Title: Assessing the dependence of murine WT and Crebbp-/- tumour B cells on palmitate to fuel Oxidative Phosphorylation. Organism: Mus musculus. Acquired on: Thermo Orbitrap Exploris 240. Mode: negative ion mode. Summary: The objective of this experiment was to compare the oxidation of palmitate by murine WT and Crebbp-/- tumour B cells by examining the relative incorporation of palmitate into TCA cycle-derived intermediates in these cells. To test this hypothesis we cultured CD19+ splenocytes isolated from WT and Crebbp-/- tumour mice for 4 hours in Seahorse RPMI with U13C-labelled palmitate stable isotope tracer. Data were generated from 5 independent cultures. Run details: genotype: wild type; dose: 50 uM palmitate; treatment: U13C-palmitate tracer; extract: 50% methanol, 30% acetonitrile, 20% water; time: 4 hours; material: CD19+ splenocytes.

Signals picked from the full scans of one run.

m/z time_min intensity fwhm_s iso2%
178.026 10.41 7.4e4 8 -
330.892 10.41 7.3e4 26 -
426.880 10.41 4.2e4 28 -
173.009 10.43 6.2e5 8 -
176.019 10.43 2.6e5 8 -
174.013 10.43 2.4e5 8 -
177.023 10.43 1.8e5 8 -
130.023 10.43 1.3e5 8 -
131.026 10.43 1.2e5 8 -
132.029 10.43 9.7e4 7 -
86.033 10.43 7.0e4 7 -
350.900 10.43 5.5e4 46 -
112.012 10.43 3.9e4 7 -
87.036 10.43 3.7e4 7 -
129.019 10.44 3.6e5 11 -
133.033 10.44 4.0e4 7 -
272.883 10.49 5.7e5 4 -
117.929 10.49 2.8e5 5 -
197.895 10.49 1.8e5 5 -
350.860 10.49 1.2e5 7 -
273.883 10.49 1.2e5 3 -
194.901 10.49 9.3e4 5 -
640.140 10.54 6.9e4 8 -
547.975 10.54 5.3e4 61 -
313.004 10.55 1.1e5 67 -
447.034 10.55 4.0e4 18 -
504.943 10.55 3.8e4 20 -
314.880 10.57 2.9e5 25 -
149.009 10.57 8.4e4 45 -
332.891 10.57 3.7e4 38 -
482.961 10.58 4.1e5 22 -
442.017 10.58 2.6e5 17 -
136.962 10.58 1.0e5 167 -
126.905 10.58 6.6e4 192 -
374.847 10.58 4.7e4 24 -
189.040 10.58 4.6e4 10 -
154.966 10.61 1.1e5 21 -
602.920 10.61 3.8e4 21 -
484.968 10.63 6.2e4 22 -
294.906 10.63 5.4e4 128 -
175.946 10.63 5.2e4 64 -
152.927 10.65 1.2e5 232 -
604.070 10.65 4.9e4 9 -
358.869 10.65 4.5e4 65 -
487.977 10.65 4.3e4 26 -
195.906 10.66 4.9e5 4 -
275.872 10.66 1.3e5 8 -
178.884 10.66 1.3e5 4 -
273.883 10.66 1.1e5 4 -
175.025 10.66 6.7e4 8 -
443.981 10.68 4.0e4 87 -
449.998 10.69 6.0e4 92 -
187.996 10.69 4.3e4 27 -
296.869 10.69 3.8e4 32 -
193.026 10.71 2.1e5 10 -
311.169 10.71 7.8e4 61 -
335.101 10.71 3.8e4 40 -
348.912 10.74 1.3e5 58 -
172.993 10.76 3.9e4 158 -
184.986 10.76 3.7e4 45 -
205.035 10.77 1.3e5 61 -
253.924 10.77 6.1e4 57 -
406.883 10.77 5.2e4 8 -
328.920 10.79 1.8e5 7 -
326.916 10.79 1.8e5 8 -
324.914 10.79 1.6e5 8 -
250.942 10.79 1.5e5 7 -
248.939 10.79 1.2e5 8 -
325.916 10.79 8.4e4 7 -
247.938 10.79 7.5e4 7 -
404.880 10.79 4.1e4 8 -
246.936 10.80 1.3e5 8 -
408.886 10.80 4.9e4 8 -
461.160 10.80 4.1e4 103 -
117.929 10.82 2.8e5 4 -
114.934 10.82 1.0e5 4 -
192.911 10.83 2.7e5 4 -
273.883 10.83 2.3e5 4 -
350.860 10.83 2.3e5 4 -
196.903 10.83 1.0e5 7 -
196.904 10.83 6.9e4 7 -
428.838 10.83 5.8e4 8 -
139.007 10.85 2.9e5 113 -
286.014 10.85 2.0e5 161 -
390.949 10.85 4.2e4 72 -
254.875 10.87 1.1e5 146 -
195.033 10.88 2.3e5 17 -
338.989 10.90 5.8e4 40 -
252.924 10.91 6.2e5 54 -
234.914 10.91 4.3e5 54 -
312.891 10.91 2.8e5 53 -
330.902 10.91 2.7e5 45 -
426.889 10.91 5.6e4 55 -
408.879 10.91 5.5e4 44 -
116.983 10.91 5.3e4 37 -
390.868 10.91 4.9e4 48 -
313.891 10.91 4.8e4 54 -
235.913 10.91 4.7e4 46 -
117.929 10.95 2.1e5 4 -
422.087 10.95 5.1e4 8 -
374.834 10.95 4.0e4 85 -
294.880 10.96 5.2e4 52 -
194.030 11.01 4.5e5 9 -
386.035 11.01 4.3e4 84 -
270.935 11.01 4.0e4 64 -
331.901 11.03 4.2e4 60 -
175.016 11.03 3.7e4 22 -
197.040 11.06 4.3e4 71 -
339.200 11.06 3.7e4 161 -
81.046 11.07 6.8e5 92 -
194.030 11.07 4.5e5 53 -
248.023 11.07 5.8e4 14 -
312.972 11.07 5.7e4 88 -
198.954 11.07 5.0e4 269 -
294.993 11.07 4.3e4 25 -
114.934 11.11 2.8e5 5 -
273.883 11.11 1.9e5 4 -
350.860 11.11 1.6e5 4 -
196.903 11.11 1.3e5 6 -
118.918 11.11 9.9e4 4 -
196.905 11.11 7.9e4 11 -
74.025 11.17 1.4e5 19 -
260.892 11.17 8.0e4 125 -
481.977 11.17 4.2e4 34 -
579.027 11.18 1.8e5 9 -
173.009 11.18 7.2e4 32 -
158.944 11.20 1.3e5 141 -
165.058 11.20 8.6e4 87 -
140.072 11.22 5.5e4 178 -
117.929 11.27 3.3e5 4 -
192.911 11.27 2.9e5 4 -
273.883 11.27 2.1e5 4 -
350.860 11.27 1.8e5 4 -
114.934 11.27 1.5e5 4 -
196.903 11.27 1.4e5 4 -
274.880 11.27 6.3e4 14 -
294.868 11.30 7.1e4 124 -
236.921 11.31 4.3e4 107 -
192.023 11.35 5.0e5 62 -
195.033 11.35 4.1e5 60 -
196.036 11.35 1.1e5 66 -
215.056 11.36 5.5e4 112 -
112.012 11.36 3.9e4 79 -
111.009 11.38 1.2e5 90 -
346.004 11.39 5.0e4 145 -
117.929 11.41 6.1e5 4 -
192.911 11.41 4.3e5 4 -
273.883 11.41 2.6e5 4 -
114.934 11.41 2.6e5 5 -
350.860 11.41 2.1e5 4 -
196.903 11.41 1.8e5 5 -
118.918 11.41 8.4e4 5 -
316.888 11.41 5.9e4 41 -
230.904 11.49 4.4e4 133 -
243.087 11.49 3.7e4 204 -
227.092 11.51 3.8e4 249 -
73.030 11.55 4.5e5 24 -
196.929 11.57 8.3e4 133 -
113.015 11.60 3.8e4 67 -
307.995 11.63 9.1e4 117 -
345.009 11.63 4.4e4 95 -
521.983 11.68 6.9e4 51 -
74.025 11.70 1.4e5 38 -
109.041 11.71 7.1e4 16 -
83.025 11.71 5.3e4 5 -
199.098 11.71 4.3e4 301 -
258.891 11.74 1.0e5 238 -
209.009 11.78 3.8e4 14 -
226.895 11.81 4.1e4 196 -
347.987 11.81 3.7e4 95 -
172.958 11.83 6.5e5 39 -
162.960 11.84 5.3e4 46 -
176.942 11.86 3.7e4 116 -
377.142 11.87 5.0e4 242 -
192.911 11.92 3.7e5 4 -
117.929 11.92 2.5e5 4 -
273.883 11.92 1.8e5 4 -
196.903 11.92 1.4e5 4 -
350.860 11.92 1.4e5 6 -
114.934 11.92 1.0e5 4 -
196.904 11.92 1.0e5 6 -
73.030 11.94 4.4e5 14 -
172.958 11.95 7.2e5 8 -
192.920 11.97 2.0e5 243 -
411.090 11.97 5.1e4 69 -
164.035 11.97 3.8e4 244 -
192.911 12.00 3.2e5 4 -
273.883 12.00 1.7e5 4 -
350.860 12.00 1.4e5 4 -
194.030 12.03 3.0e5 32 -
74.025 12.03 1.4e5 17 -
341.971 12.03 4.8e4 102 -
90.971 12.07 4.3e5 136 -
117.929 12.07 2.8e5 4 -
114.934 12.07 1.3e5 4 -
350.860 12.07 1.1e5 4 -
118.927 12.07 7.0e4 8 -
201.077 12.18 4.6e4 247 -
313.931 12.18 4.4e4 118 -
90.971 12.20 4.2e5 12 -
